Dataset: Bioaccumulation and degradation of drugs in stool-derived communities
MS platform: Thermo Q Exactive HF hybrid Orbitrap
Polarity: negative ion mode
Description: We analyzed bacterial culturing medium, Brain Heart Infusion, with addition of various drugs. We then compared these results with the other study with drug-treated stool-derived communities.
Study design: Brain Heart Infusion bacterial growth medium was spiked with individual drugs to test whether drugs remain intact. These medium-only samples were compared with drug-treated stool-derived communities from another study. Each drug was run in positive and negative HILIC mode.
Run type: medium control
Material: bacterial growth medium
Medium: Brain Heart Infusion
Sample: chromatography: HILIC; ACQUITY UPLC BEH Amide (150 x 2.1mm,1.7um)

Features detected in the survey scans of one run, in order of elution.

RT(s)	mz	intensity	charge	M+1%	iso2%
176	390.901	4.5e5	-	-	-
176	245.018	2.5e5	-	-	-
176	399.095	2.4e5	-	-	-
176	510.860	2.1e5	-	-	-
176	142.974	1.5e5	-	-	-
176	98.973	1.3e5	-	-	-
176	91.019	1.1e5	-	-	-
176	247.094	9.8e4	-	-	-
176	288.037	9.7e4	-	-	-
177	266.055	1.3e6	1	9	-
177	191.009	1.5e5	-	-	-
177	403.936	1.4e5	-	-	-
177	236.065	9.6e4	-	-	-
177	239.034	7.5e5	-	-	-
177	240.001	7.2e5	-	-	-
177	474.079	3.2e5	-	-	-
177	88.987	3.0e5	-	-	-
177	278.125	2.7e5	-	-	-
177	376.102	2.2e5	-	-	-
177	572.057	1.7e5	-	-	-
177	154.974	1.5e5	-	-	-
177	335.075	1.5e5	-	-	-
177	255.987	1.4e5	-	-	-
177	371.998	1.3e5	-	-	-
177	138.126	1.2e5	-	-	-
177	467.035	9.3e4	-	-	-
178	337.092	1.1e6	1	10	5
178	146.045	1.0e6	-	-	-
178	190.035	6.3e5	1	9	-
178	149.045	4.5e5	-	-	-
178	173.104	4.4e5	-	-	-
178	111.008	3.6e5	-	-	-
178	274.021	3.6e5	-	-	-
178	190.972	3.5e5	-	-	-
178	179.141	2.3e5	-	-	-
178	191.065	2.0e5	-	-	-
178	93.045	1.8e5	-	-	-
178	269.039	1.4e5	-	-	-
178	191.027	1.1e5	-	-	-
178	137.035	9.4e4	-	-	-
